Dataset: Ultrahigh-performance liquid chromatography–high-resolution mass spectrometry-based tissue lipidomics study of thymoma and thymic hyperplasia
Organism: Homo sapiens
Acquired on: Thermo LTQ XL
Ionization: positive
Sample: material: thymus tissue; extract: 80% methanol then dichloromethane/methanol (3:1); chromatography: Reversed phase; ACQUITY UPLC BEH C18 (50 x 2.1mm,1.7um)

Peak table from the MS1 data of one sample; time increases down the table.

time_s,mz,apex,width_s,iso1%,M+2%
239,200.036,5.1e3,6,-,-
240,429.380,4.0e3,18,-,-
240,111.055,3.6e3,9,-,-
240,429.464,3.5e3,12,-,-
240,385.337,3.5e3,17,-,-
242,200.038,4.9e3,7,-,-
242,821.840,4.4e3,13,-,-
243,237.113,3.7e3,16,-,-
243,385.340,3.4e3,26,-,-
243,419.351,2.9e3,5,-,-
245,366.373,8.8e3,7,19,-
245,429.468,3.4e3,7,-,-
246,703.706,4.4e3,7,44,-
246,677.690,3.5e3,13,-,-
246,822.845,2.9e3,11,-,-
247,340.357,5.8e3,8,-,-
247,513.486,4.0e3,4,-,-
247,145.017,2.9e3,34,-,-
248,368.352,8.2e3,8,24,-
248,384.331,6.8e3,9,-,-
248,384.378,3.5e3,23,-,-
248,439.514,3.1e3,9,-,-
248,128.127,3.0e3,8,-,-
248,205.087,2.8e3,6,-,-
249,384.356,1.2e4,55,-,-
249,198.164,8.3e3,25,-,-
249,384.325,4.7e3,24,-,-
249,414.348,2.8e3,14,-,-
250,200.035,5.3e3,22,-,-
254,273.494,3.3e3,50,-,-
254,678.792,2.8e3,8,-,-
256,384.367,4.4e3,13,-,-
256,338.322,3.8e3,34,-,-
256,428.391,2.9e3,30,-,-
257,385.342,6.3e3,28,-,-
257,384.369,5.6e3,39,-,-
258,452.384,1.4e4,108,-,-
258,429.396,7.5e3,12,33,-
258,126.055,7.1e3,26,-,-
258,200.032,4.8e3,7,-,-
